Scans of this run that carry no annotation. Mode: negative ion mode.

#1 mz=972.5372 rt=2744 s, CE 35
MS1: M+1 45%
- (326.380 5)
- (437.326 33)
- (455.372 8)
- (566.447 8)
- (583.451 4)
- (746.603 7)
- (797.544 28)
- (841.529 100)
- (910.557 5)
- (954.516 12)

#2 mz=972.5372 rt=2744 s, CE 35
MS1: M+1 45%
- (406.304 5)
- (437.317 37)
- (438.331 8)
- (455.339 8)
- (566.318 8)
- (583.428 6)
- (746.450 9)
- (797.518 27)
- (798.567 12)
- (841.491 100)
- (842.485 41)
- (910.605 4)
- (954.543 15)
- (955.552 9)

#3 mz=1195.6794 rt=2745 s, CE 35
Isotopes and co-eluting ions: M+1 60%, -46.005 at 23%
- (786.501 63)
- (852.583 47)
- (853.294 39)
- (854.508 16)
- (899.047 50)
- (981.428 28)
- (991.978 40)
- (1049.576 49)
- (1059.060 100)
- (1066.543 10)
- (1130.902 53)
- (1170.986 57)
- (1177.057 58)

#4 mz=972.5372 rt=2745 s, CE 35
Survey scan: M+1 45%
- (437.337 18)
- (438.316 16)
- (455.425 6)
- (566.447 4)
- (584.373 4)
- (747.478 7)
- (798.516 26)
- (799.621 7)
- (841.506 13)
- (842.515 100)
- (843.491 30)
- (860.557 4)
- (911.580 6)
- (955.510 13)
- (956.646 7)

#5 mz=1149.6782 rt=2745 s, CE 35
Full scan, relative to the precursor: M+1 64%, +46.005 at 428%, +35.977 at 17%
- (439.447 17)
- (579.544 14)
- (669.439 5)
- (683.501 21)
- (691.514 7)
- (709.512 11)
- (740.545 31)
- (781.586 7)
- (805.495 18)
- (806.443 5)
- (823.515 85)
- (896.577 10)
- (995.653 7)
- (1032.687 18)
- (1092.688 6)
- (1107.662 68)
- (1131.967 23)
- (1132.704 100)

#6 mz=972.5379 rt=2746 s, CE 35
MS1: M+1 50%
- (437.335 34)
- (438.402 6)
- (455.341 11)
- (566.369 6)
- (583.401 5)
- (746.384 8)
- (797.532 26)
- (798.552 13)
- (841.531 100)
- (842.561 44)
- (910.531 6)
- (954.559 14)
- (955.497 8)

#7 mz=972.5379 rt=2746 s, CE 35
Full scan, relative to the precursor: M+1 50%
- (326.383 4)
- (437.239 24)
- (438.399 21)
- (455.326 6)
- (456.326 4)
- (566.471 4)
- (746.487 4)
- (747.465 10)
- (797.571 5)
- (798.564 27)
- (799.627 6)
- (841.623 19)
- (842.554 100)
- (843.611 26)
- (911.496 5)
- (955.523 15)
- (956.513 7)

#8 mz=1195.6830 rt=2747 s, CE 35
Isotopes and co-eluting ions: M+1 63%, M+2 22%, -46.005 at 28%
- (608.971 18)
- (727.384 100)
- (785.524 10)
- (853.744 21)
- (878.141 28)
- (881.778 8)
- (895.171 7)
- (967.733 32)
- (1011.744 14)
- (1026.850 6)
- (1151.889 7)
- (1164.806 20)
- (1176.665 27)
- (1178.116 24)

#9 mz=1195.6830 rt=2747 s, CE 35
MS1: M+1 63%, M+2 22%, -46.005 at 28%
- (491.053 9)
- (645.229 11)
- (650.761 9)
- (854.465 100)
- (934.762 71)
- (951.455 48)
- (993.615 21)
- (1011.071 35)
- (1065.119 42)
- (1160.671 27)
- (1165.876 10)
- (1166.694 5)
- (1175.734 20)
- (1177.439 4)
- (1178.639 82)
- (1179.339 12)

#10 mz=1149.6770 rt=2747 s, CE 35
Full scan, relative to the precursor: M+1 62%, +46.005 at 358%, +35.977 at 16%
- (439.395 14)
- (579.468 9)
- (669.436 4)
- (683.505 16)
- (691.490 4)
- (709.627 6)
- (740.513 22)
- (781.584 5)
- (805.521 13)
- (823.443 60)
- (896.690 7)
- (995.544 4)
- (1032.613 12)
- (1092.714 4)
- (1107.630 46)
- (1132.529 100)

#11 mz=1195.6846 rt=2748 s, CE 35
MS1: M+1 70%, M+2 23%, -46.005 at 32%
- (731.326 5)
- (852.524 15)
- (853.544 13)
- (948.383 15)
- (954.517 23)
- (1032.534 25)
- (1033.906 42)
- (1050.512 8)
- (1051.195 100)
- (1092.561 7)
- (1105.786 10)
- (1132.055 12)
- (1151.674 10)
- (1164.707 10)
- (1176.671 10)
- (1177.650 56)

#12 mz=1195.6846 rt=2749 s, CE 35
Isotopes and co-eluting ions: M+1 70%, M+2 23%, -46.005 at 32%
- (604.362 11)
- (626.224 13)
- (645.429 15)
- (670.609 9)
- (723.441 9)
- (829.281 12)
- (854.503 100)
- (934.654 13)
- (951.563 11)
- (1010.290 12)
- (1098.584 18)
- (1142.646 8)
- (1143.401 8)
- (1160.701 23)
- (1161.680 12)
- (1165.599 14)
- (1178.160 22)
- (1178.807 25)

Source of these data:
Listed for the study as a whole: food metagenome, blank sample
Acquired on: LTQ-FT (Thermo Fisher Scientific)
This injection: organism: food metagenome; food: Yogurt
Title: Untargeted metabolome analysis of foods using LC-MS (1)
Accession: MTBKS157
